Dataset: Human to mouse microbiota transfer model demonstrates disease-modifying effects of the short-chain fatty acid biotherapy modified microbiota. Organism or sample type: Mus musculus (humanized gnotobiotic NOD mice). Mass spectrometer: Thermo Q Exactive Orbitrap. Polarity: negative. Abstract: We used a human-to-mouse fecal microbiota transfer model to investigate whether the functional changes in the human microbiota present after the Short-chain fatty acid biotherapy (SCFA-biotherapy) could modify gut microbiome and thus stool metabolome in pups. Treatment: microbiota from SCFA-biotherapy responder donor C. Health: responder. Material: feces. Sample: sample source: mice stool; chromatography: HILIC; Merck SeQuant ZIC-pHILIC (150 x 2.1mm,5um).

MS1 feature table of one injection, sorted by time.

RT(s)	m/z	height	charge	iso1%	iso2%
891	312.120	4.7e5	-	-	-
891	347.121	4.1e5	-	-	-
891	260.089	3.0e5	-	-	-
891	244.013	3.0e5	-	-	-
891	401.123	2.8e5	-	-	-
892	152.060	2.5e6	-	-	-
892	202.003	1.6e6	-	-	-
892	335.146	7.4e5	-	-	-
892	270.109	6.8e5	-	-	-
892	337.062	5.9e5	-	-	-
892	290.045	5.2e5	-	-	-
892	129.019	4.5e5	-	-	-
892	291.071	4.3e5	-	-	-
892	92.047	3.8e5	-	-	-
892	440.132	3.3e5	-	-	-
892	293.033	3.0e5	-	-	-
893	94.980	2.6e6	-	-	-
893	147.043	1.4e6	-	-	-
893	186.026	6.4e5	-	-	-
893	329.110	6.4e5	-	-	-
893	288.082	4.4e5	-	-	-
893	488.161	4.1e5	-	-	-
893	451.156	3.5e5	-	-	-
893	366.141	2.8e5	-	-	-
894	146.055	2.3e6	-	-	-
894	150.023	1.9e6	-	-	-
894	253.057	5.7e5	-	-	-
894	461.187	4.0e5	-	-	-
894	349.093	3.7e5	-	-	-
894	222.077	3.6e5	-	-	-
894	248.023	3.5e5	-	-	-
894	334.126	3.4e5	-	-	-
894	355.087	3.0e5	-	-	-
894	389.167	2.9e5	-	-	-
894	186.032	2.9e5	-	-	-
895	146.061	1.9e6	-	-	-
895	453.102	1.3e6	-	-	-
895	184.001	1.3e6	-	-	-
895	290.088	1.2e6	-	-	-
895	293.099	8.0e5	-	-	-
895	228.051	7.5e5	-	-	-
895	280.092	7.0e5	-	-	-
895	356.098	4.5e5	-	-	-
895	174.033	2.9e5	-	-	-
896	224.067	1.9e6	-	-	-
896	246.061	1.6e6	-	-	-
896	297.083	1.5e6	-	-	-
896	301.053	1.1e6	-	-	-
896	184.061	6.3e5	-	-	-
896	327.114	6.1e5	-	-	-
896	181.014	5.9e5	-	-	-
896	243.018	4.8e5	-	-	-
896	236.023	4.8e5	-	-	-
896	297.145	4.5e5	-	-	-
896	103.059	3.5e5	-	-	-
896	356.120	3.2e5	-	-	-
896	179.064	2.9e5	-	-	-
896	430.194	2.8e5	-	-	-
897	475.083	4.4e5	-	-	-
897	447.173	3.6e5	-	-	-
897	231.062	3.6e5	-	-	-
897	677.211	3.6e5	-	-	-
897	328.031	3.2e5	-	-	-
897	187.036	2.9e5	-	-	-
898	273.061	1.4e6	-	-	-
898	308.099	8.9e5	-	-	-
898	280.105	5.5e5	-	-	-
898	310.057	4.5e5	-	-	-
898	430.230	4.2e5	-	-	-
898	280.049	3.7e5	-	-	-
898	241.002	3.5e5	-	-	-
898	137.024	3.3e5	-	-	-
898	306.119	4.5e5	-	-	-
898	168.052	3.6e5	-	-	-
898	272.144	3.4e5	-	-	-
898	296.161	3.3e5	-	-	-
899	188.104	8.8e5	-	-	-
899	355.151	5.6e5	1	33	-
899	240.077	4.6e5	-	-	-
899	486.114	4.1e5	-	-	-
899	384.095	3.6e5	-	-	-
899	188.068	3.2e5	-	-	-
900	303.071	7.6e5	-	-	-
900	173.093	4.3e5	-	-	-
900	286.059	3.5e5	-	-	-
900	240.018	3.0e5	-	-	-
900	417.235	3.0e5	-	-	-
901	124.040	2.6e6	1	10	-
901	219.051	9.0e5	-	-	-
901	317.148	6.3e5	-	-	-
901	167.035	3.0e5	-	-	-
901	465.183	2.8e5	-	-	-
902	94.980	2.9e6	-	-	-
902	271.141	2.7e6	-	-	-
902	327.093	1.2e6	-	-	-
902	178.043	1.2e6	-	-	-
902	196.061	1.1e6	-	-	-
902	266.089	1.0e6	-	-	-
902	144.078	9.2e5	-	-	-
902	218.039	7.5e5	-	-	-
902	94.030	4.5e5	-	-	-
902	85.029	3.6e5	-	-	-
903	152.072	9.3e5	-	-	-
903	167.044	6.9e5	-	-	-
903	347.157	4.0e5	-	-	-
904	143.035	2.0e6	-	-	-
904	180.059	1.1e6	-	-	-
904	223.028	9.8e5	-	-	-
904	325.125	9.1e5	-	-	-
904	487.165	3.1e5	-	-	-
904	388.147	2.8e5	-	-	-
905	229.035	9.0e5	-	-	-
905	199.025	8.8e5	-	-	-
905	302.055	8.7e5	-	-	-
905	381.101	6.7e5	-	-	-
905	127.051	6.2e5	-	-	-
905	313.152	3.9e5	-	-	-
905	321.078	3.3e5	-	-	-
905	261.061	3.1e5	-	-	-
906	247.093	9.4e5	-	-	-
906	207.051	8.2e5	-	-	-
906	262.093	6.3e5	-	-	-
906	153.017	5.8e5	-	-	-
906	283.105	3.7e5	-	-	-
906	95.014	3.3e5	-	-	-
906	378.103	3.2e5	-	-	-
906	459.173	2.8e5	-	-	-
907	359.120	2.5e6	1	16	-
907	341.109	1.6e6	-	-	-
907	242.054	1.0e6	-	-	-
907	149.045	9.8e5	-	-	-
908	160.061	1.7e6	-	-	-
908	405.115	1.2e6	-	-	-
908	141.017	1.1e6	-	-	-
908	360.065	6.6e5	-	-	-
908	528.195	4.5e5	-	-	-
908	366.105	4.1e5	-	-	-
908	162.049	4.0e5	-	-	-
908	474.146	3.8e5	-	-	-
908	162.041	3.4e5	-	-	-
908	423.120	3.4e5	-	-	-
908	314.088	3.1e5	-	-	-
908	344.998	2.9e5	-	-	-
908	357.142	9.9e5	-	-	-
908	274.056	5.7e5	-	-	-
908	336.039	3.4e5	-	-	-
908	216.036	3.0e5	-	-	-
909	191.056	1.9e6	-	-	-
909	373.160	6.4e5	-	-	-
909	125.024	4.4e5	-	-	-
909	269.088	4.1e5	-	-	-
910	241.094	1.2e6	1	16	-
910	312.094	6.8e5	1	22	-
910	236.077	6.8e5	-	-	-
910	498.192	2.9e5	-	-	-
911	340.112	1.2e6	-	-	-
911	332.146	8.7e5	-	-	-
911	371.157	4.8e5	-	-	-
911	212.056	3.3e5	-	-	-
911	447.208	2.9e5	-	-	-
912	245.067	9.4e5	-	-	-
912	310.069	7.0e5	1	21	-
912	352.997	5.3e5	-	-	-
912	132.013	3.5e5	-	-	-
913	115.004	1.3e6	-	-	-
913	338.088	8.7e5	-	-	-
913	239.067	7.1e5	-	-	-
913	451.167	6.3e5	-	-	-
913	114.020	4.9e5	-	-	-
913	354.994	3.8e5	-	-	-
913	132.040	3.7e5	-	-	-
913	286.079	3.2e5	-	-	-
914	218.029	7.9e5	-	-	-
914	301.079	5.3e5	-	-	-
914	229.012	4.3e5	-	-	-
914	287.051	3.5e5	-	-	-
914	351.070	3.1e5	-	-	-
915	316.115	1.0e6	-	-	-
915	374.168	9.6e5	-	-	-
915	185.045	7.3e5	-	-	-
915	190.051	3.8e5	-	-	-
915	175.995	3.4e5	-	-	-
916	229.046	8.8e5	-	-	-
916	213.040	5.7e5	-	-	-
916	286.093	5.2e5	-	-	-
916	190.072	4.7e5	-	-	-
916	334.076	4.1e5	-	-	-
916	216.013	2.8e5	-	-	-
917	154.012	2.3e6	-	-	-
917	187.988	4.8e5	-	-	-
917	243.098	4.1e5	-	-	-
917	87.009	3.7e5	-	-	-
917	111.009	3.1e5	-	-	-
918	159.030	1.7e6	-	-	-
918	169.986	7.0e5	-	-	-
918	189.040	6.9e5	-	-	-
918	284.044	5.2e5	-	-	-
918	198.041	5.0e5	-	-	-
918	275.035	4.0e5	-	-	-
918	266.077	3.9e5	-	-	-
919	142.051	2.0e6	1	8	-
919	329.111	7.2e5	-	-	-
919	289.141	6.7e5	-	-	-
919	275.077	4.1e5	-	-	-
919	486.184	3.3e5	-	-	-
919	443.144	6.7e5	-	-	-
919	401.119	5.4e5	-	-	-
919	157.014	4.8e5	-	-	-
919	187.025	4.0e5	-	-	-
919	274.140	3.4e5	-	-	-
919	306.082	3.4e5	-	-	-
920	458.141	1.0e6	1	30	-
920	193.018	5.8e5	-	-	-
920	174.023	4.1e5	-	-	-
920	194.032	3.4e5	-	-	-
921	336.093	1.8e6	-	-	-
921	282.065	7.2e5	-	-	-
921	115.040	5.5e5	-	-	-
922	230.030	2.0e6	-	-	-
922	387.115	6.0e5	-	-	-
922	323.028	4.3e5	-	-	-
922	289.093	3.4e5	-	-	-
923	281.033	4.8e5	-	-	-
923	430.152	4.0e5	-	-	-
923	124.020	3.9e5	-	-	-
923	408.096	3.7e5	-	-	-
923	232.083	2.8e5	-	-	-
924	224.023	2.9e6	1	9	7
924	203.067	2.4e6	-	-	-
924	185.057	6.2e5	-	-	-
924	389.087	3.2e5	-	-	-
924	126.019	3.1e5	-	-	-
925	202.036	1.3e6	-	-	-
925	137.054	6.6e5	-	-	-
925	200.068	6.4e5	-	-	-
925	167.997	4.2e5	-	-	-
925	486.090	4.1e5	2	65	-
926	243.051	2.1e6	-	-	-
926	125.011	2.1e6	-	-	-
926	304.070	1.8e6	-	-	-
926	285.121	8.1e5	-	-	-
926	124.022	6.1e5	-	-	-
926	405.072	5.4e5	-	-	-
926	207.990	5.2e5	-	-	-
926	413.131	4.7e5	-	-	-
926	122.025	4.3e5	-	-	-
926	326.053	3.5e5	-	-	-
927	123.998	6.9e5	-	-	-
927	124.015	5.4e5	-	-	-
927	347.003	5.4e5	-	-	-
927	197.975	3.7e5	-	-	-
927	111.508	3.1e5	-	-	-
928	182.046	1.6e6	-	-	-
928	274.105	1.3e6	-	-	-
928	166.014	1.2e6	-	-	-
928	146.082	7.9e5	-	-	-
928	271.004	7.3e5	-	-	-
928	293.100	5.6e5	-	-	-
928	402.103	4.8e5	-	-	-
928	317.111	3.7e5	-	-	-
928	149.538	3.4e5	-	-	-
928	335.103	2.9e5	-	-	-
929	204.051	2.6e6	1	10	-
929	249.022	2.0e6	-	-	-
929	259.046	8.3e5	-	-	-
929	252.054	8.1e5	-	-	-
929	466.123	5.5e5	-	-	-
929	339.063	4.1e5	-	-	-
929	149.987	3.7e5	-	-	-
929	179.974	3.3e5	-	-	-
929	236.031	3.1e5	-	-	-
929	244.046	1.8e6	1	10	-
929	90.971	1.3e6	-	-	-
929	164.000	1.0e6	-	-	-
929	125.006	6.1e5	-	-	-
929	126.011	6.0e5	-	-	-
929	286.978	4.1e5	-	-	-
929	319.098	3.8e5	-	-	-
929	215.104	2.8e5	-	-	-
930	343.995	1.7e6	-	-	-
930	206.997	8.5e5	-	-	-
930	356.099	7.0e5	-	-	-
931	258.038	1.7e6	-	-	-
931	337.094	6.7e5	-	-	-
932	124.017	7.5e5	-	-	-
932	420.135	5.7e5	1	28	-
932	223.964	5.6e5	-	-	-
932	264.051	4.1e5	-	-	-
932	208.029	3.8e5	-	-	-
932	301.086	3.4e5	-	-	-
932	434.214	3.0e5	-	-	-
933	124.000	7.3e5	-	-	-
933	275.125	3.0e5	-	-	-
934	159.054	5.6e5	-	-	-
934	576.343	4.7e5	1	34	-
934	421.075	2.8e5	-	-	-
935	419.130	2.7e6	-	-	-
935	270.121	8.4e5	-	-	-
935	125.006	3.1e5	-	-	-
936	338.088	5.4e5	-	-	-
937	557.189	1.3e6	1	28	-
937	272.077	7.5e5	-	-	-
937	119.023	5.5e5	-	-	-
937	366.050	3.3e5	-	-	-
938	182.013	2.6e6	-	-	-
938	273.145	1.0e6	1	13	-
938	281.126	7.2e5	-	-	-
938	449.120	3.4e5	-	-	-
939	257.126	1.7e6	-	-	-
939	171.041	3.8e5	-	-	-
939	117.010	3.4e5	-	-	-
939	149.034	2.9e5	-	-	-
939	99.009	7.0e5	-	-	-
939	193.035	7.0e5	-	-	-
939	450.199	2.9e5	-	-	-
939	178.072	2.8e5	-	-	-
940	167.035	1.4e6	1	11	-
940	148.033	1.1e6	-	-	-
940	168.991	1.0e6	-	-	-
940	207.016	8.7e5	-	-	-
940	204.981	7.1e5	-	-	-
940	303.120	3.4e5	-	-	-
941	129.019	2.0e6	-	-	-
941	148.061	1.0e6	-	-	-
941	334.126	3.3e5	-	-	-
942	260.125	2.5e6	1	11	-
942	432.174	2.0e6	-	-	-
942	317.147	9.4e5	-	-	-
942	117.026	5.5e5	-	-	-
942	284.089	3.8e5	-	-	-
942	139.001	3.7e5	-	-	-
942	229.083	3.5e5	-	-	-
942	172.524	3.0e5	-	-	-
943	301.152	1.9e6	1	15	-
943	329.147	3.7e5	-	-	-
943	275.067	3.7e5	-	-	-
943	471.085	2.8e5	2	62	-
944	358.162	1.2e6	1	21	-
944	322.114	8.0e5	1	17	-
944	251.056	6.3e5	-	-	-
944	117.004	6.0e5	-	-	-
944	223.046	4.9e5	-	-	-
945	233.078	9.6e5	-	-	-
945	295.067	4.8e5	-	-	-
945	343.090	4.5e5	-	-	-
945	154.975	3.7e5	-	-	-
945	117.031	3.3e5	-	-	-
945	117.036	3.2e5	-	-	-
946	330.095	7.6e5	-	-	-
946	347.058	4.2e5	-	-	-
947	132.067	2.9e6	1	6	-
947	469.153	4.7e5	-	-	-
947	210.052	4.6e5	-	-	-
947	181.051	2.9e5	-	-	-
948	405.115	1.9e6	1	20	-
948	443.178	1.0e6	-	-	-
948	260.089	6.0e5	-	-	-
948	266.089	4.5e5	-	-	-
949	305.088	1.4e6	-	-	-
949	154.051	8.3e5	-	-	-
949	210.992	8.0e5	-	-	-
949	134.047	7.6e5	-	-	-
949	198.041	4.0e5	-	-	-
949	369.166	3.6e5	-	-	-
949	163.040	3.6e5	-	-	-
950	168.030	3.6e5	-	-	-
950	246.073	3.6e5	-	-	-
950	468.151	2.0e6	-	-	-
950	470.148	1.0e6	-	-	-
950	230.067	6.0e5	-	-	-
950	365.099	4.7e5	-	-	-
950	223.028	3.9e5	-	-	-
950	337.077	3.6e5	-	-	-
950	215.056	2.7e5	-	-	-
951	495.170	1.0e6	-	-	-
951	301.104	6.6e5	1	21	-
951	232.046	5.5e5	-	-	-
951	315.131	5.0e5	1	20	-
951	367.087	4.0e5	-	-	-
951	473.150	3.4e5	-	-	-
952	286.068	1.5e6	-	-	-
952	196.070	4.4e5	-	-	-
953	639.109	1.4e6	1	24	-
953	357.105	1.2e6	1	15	-
953	296.089	1.2e6	1	14	-
954	322.077	3.4e5	-	-	-
955	321.131	6.5e5	-	-	-
955	212.044	4.9e5	-	-	-
955	390.115	4.2e5	-	-	-
955	337.125	3.8e5	-	-	-
955	427.231	3.3e5	-	-	-
956	218.013	8.2e5	-	-	-
958	356.194	2.8e5	-	-	-
960	313.140	8.9e5	1	17	-
960	181.014	8.3e5	-	-	-
960	349.162	4.4e5	-	-	-
961	160.025	3.5e5	-	-	-
961	471.150	2.8e5	-	-	-
963	423.198	3.3e5	1	24	-
963	259.141	3.2e5	-	-	-
